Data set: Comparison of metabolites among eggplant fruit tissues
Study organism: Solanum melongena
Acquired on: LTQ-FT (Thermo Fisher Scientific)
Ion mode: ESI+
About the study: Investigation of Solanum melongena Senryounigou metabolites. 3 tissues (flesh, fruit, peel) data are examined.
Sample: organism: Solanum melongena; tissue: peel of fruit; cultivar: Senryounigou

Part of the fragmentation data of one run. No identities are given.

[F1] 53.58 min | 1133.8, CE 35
1101.5:100 1102.6:37

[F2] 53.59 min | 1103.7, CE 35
339.2:5 357.2:5 485.5:12 486.4:10 504.5:5 536.4:4 607.3:11 647.4:26 648.4:13 649.4:5 665.3:100 666.3:41 667.5:11 834.5:9 859.3:4 891.7:7 892.5:12 893.4:8 1043.5:38 1044.5:22 1045.5:6 1083.7:23 1084.6:17 1085.8:9

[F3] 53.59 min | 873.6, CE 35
533.4:53 534.4:22 535.5:4 592.5:20 593.4:100 594.4:35 595.4:8

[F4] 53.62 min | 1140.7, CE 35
1081.7:100 1082.7:55 1083.7:18 1084.7:5 1121.7:37 1122.7:22 1123.7:10

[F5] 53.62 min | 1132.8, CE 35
1101.5:100

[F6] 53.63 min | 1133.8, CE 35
1100.9:10 1101.6:100 1102.6:57

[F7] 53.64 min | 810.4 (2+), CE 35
308.4:4 666.0:13 666.9:9 680.1:55 681.2:9 722.4:8 723.2:8 727.8:5 736.6:100 737.6:22 788.0:15 789.0:5 793.2:4 1065.6:5 1066.5:5 1164.7:22 1165.7:11 1221.8:8 1223.0:5

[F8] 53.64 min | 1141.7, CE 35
1010.5:5 1081.7:100 1082.7:71 1083.7:23 1084.7:7 1121.7:34 1122.7:27 1123.7:9 1124.9:5

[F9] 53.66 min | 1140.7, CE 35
1010.6:5 1081.7:100 1082.7:58 1083.7:20 1084.8:8 1121.7:34 1122.7:29 1123.8:9

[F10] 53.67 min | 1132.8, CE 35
1101.5:100

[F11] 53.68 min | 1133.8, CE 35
1101.5:100 1102.5:51

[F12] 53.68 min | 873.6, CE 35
533.4:52 534.4:20 535.4:6 592.6:23 593.4:100 594.3:36 595.4:7

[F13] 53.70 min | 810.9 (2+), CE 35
456.4:7 666.2:12 679.9:51 680.6:32 681.6:4 722.4:7 723.1:8 727.8:7 736.7:100 737.7:14 780.5:5 788.1:16 793.2:9 794.1:7 994.6:5 1065.6:7 1066.6:5 1164.6:20 1165.6:11 1221.7:12 1222.7:9

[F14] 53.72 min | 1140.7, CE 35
1010.6:6 1081.7:100 1082.7:53 1083.7:19 1084.7:6 1121.7:38 1122.7:17 1123.7:7

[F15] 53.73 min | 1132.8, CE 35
1101.5:100

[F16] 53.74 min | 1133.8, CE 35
1043.6:4 1101.5:100 1102.7:42

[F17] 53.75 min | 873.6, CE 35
533.4:63 534.4:22 535.4:5 592.5:26 593.4:100 594.4:38 595.4:8

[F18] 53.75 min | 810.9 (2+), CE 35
421.4:6 439.2:6 538.5:4 665.8:13 666.6:13 680.1:88 681.1:15 681.9:5 722.6:26 723.6:7 728.4:6 736.5:86 737.3:100 788.2:20 788.9:5 793.1:13 793.9:5 994.6:4 1065.7:10 1066.6:5 1164.6:30 1165.7:17 1221.7:17 1222.9:9

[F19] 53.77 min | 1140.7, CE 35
1081.1:10 1081.7:100 1082.7:51 1083.7:23 1084.9:5 1121.7:37 1122.6:19 1123.7:7

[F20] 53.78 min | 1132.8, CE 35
665.3:5 1043.5:5 1101.5:100

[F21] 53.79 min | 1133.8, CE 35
1101.5:100 1102.5:50

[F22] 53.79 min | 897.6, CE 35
298.4:5 312.0:57 331.3:39 392.1:8 411.6:5 549.7:19 565.6:12 605.8:54 609.4:24 692.4:42 724.1:25 727.6:11 749.4:48 768.5:18 773.4:14 785.9:100 793.4:24 799.4:24 801.6:13 812.6:11 828.4:15 847.8:20

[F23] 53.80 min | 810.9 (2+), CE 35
308.3:6 666.2:14 667.3:5 671.7:5 680.2:79 681.0:12 722.9:18 727.7:10 736.6:100 737.6:17 788.3:19 793.2:19 794.2:9 995.6:4 1065.6:16 1066.7:10 1164.6:21 1165.7:12 1166.7:5 1221.6:10 1222.6:4

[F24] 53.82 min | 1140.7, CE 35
1010.5:6 1053.6:7 1081.1:13 1081.7:100 1082.7:57 1083.7:29 1084.7:6 1121.7:39 1122.7:21 1123.8:10

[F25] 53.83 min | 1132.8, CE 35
1043.6:7 1101.5:100

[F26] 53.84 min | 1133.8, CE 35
1101.5:100 1102.5:51

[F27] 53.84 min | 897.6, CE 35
265.1:23 375.8:51 394.6:14 440.7:15 502.9:29 549.3:20 558.7:68 570.3:100 587.4:30 590.3:23 610.4:7 611.4:96 617.8:8 626.4:19 627.7:7 634.8:56 647.7:17 668.3:11 699.7:10 723.3:17 767.5:98 768.7:20 782.7:12 799.8:21 880.9:8

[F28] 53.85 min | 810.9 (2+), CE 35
308.3:5 609.7:4 666.1:36 680.2:100 681.0:18 722.4:11 723.2:20 727.7:8 728.6:4 736.4:60 737.2:94 788.2:23 789.2:8 793.2:11 794.0:9 995.6:5 1065.6:14 1066.7:6 1164.7:27 1165.7:19 1166.7:6 1221.6:7 1222.6:9

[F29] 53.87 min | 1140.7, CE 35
1010.6:5 1053.7:5 1081.1:9 1081.7:100 1082.8:61 1083.8:24 1084.8:6 1121.7:40 1122.8:19 1123.8:8

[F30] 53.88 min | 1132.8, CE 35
1043.6:5 1101.5:100

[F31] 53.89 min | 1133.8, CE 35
1101.5:100 1102.5:44

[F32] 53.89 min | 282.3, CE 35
95.1:4 97.2:5 109.1:4 111.2:4 123.2:4 135.2:8 149.3:11 163.2:8 165.2:4 170.2:5 177.3:7 191.4:5 198.3:6 212.3:5 247.3:92 248.3:15 265.3:100 266.3:19

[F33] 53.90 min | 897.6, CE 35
250.6:16 376.1:100 379.9:19 389.7:12 409.7:12 433.2:41 477.4:24 507.3:22 559.4:14 588.4:11 591.4:6 601.7:14 611.6:12 618.7:6 620.4:12 625.3:29 633.4:11 672.8:23 676.2:70 714.5:10 739.2:37 767.8:26 768.6:25 784.6:18 786.9:19 804.6:31 811.5:16 831.5:8 837.9:18 843.5:18 865.3:11 879.5:30 880.9:15

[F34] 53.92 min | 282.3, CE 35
95.2:4 97.2:5 109.2:6 123.1:5 128.2:5 135.3:8 149.2:10 151.2:4 163.2:8 177.2:5 184.2:5 191.2:5 198.3:5 226.4:5 247.3:100 248.3:15 265.3:98 266.4:14

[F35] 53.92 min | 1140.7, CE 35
1010.6:4 1081.7:100 1082.7:64 1083.7:30 1084.8:5 1121.7:37 1122.7:19 1123.7:10

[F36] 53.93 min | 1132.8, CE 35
1101.5:100

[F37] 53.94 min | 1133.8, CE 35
1101.5:100 1102.6:48

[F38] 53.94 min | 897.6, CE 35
394.1:14 406.6:35 428.3:8 466.6:15 512.2:61 528.4:42 558.8:28 565.4:57 580.3:15 588.3:28 597.6:35 619.7:21 628.3:27 629.6:11 643.3:17 658.1:16 669.9:30 672.0:21 673.8:28 741.9:50 764.2:14 767.5:100 768.3:70 774.6:18 784.5:64 846.3:10 879.4:21 883.0:46

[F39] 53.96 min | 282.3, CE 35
95.2:5 109.1:5 121.2:5 123.2:4 128.2:5 135.1:8 149.2:12 151.2:4 156.2:5 163.3:11 170.3:5 177.2:6 184.2:5 191.3:6 212.3:5 247.3:85 248.4:16 265.3:100 266.3:19

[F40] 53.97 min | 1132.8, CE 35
665.5:5 1043.6:5 1101.5:100
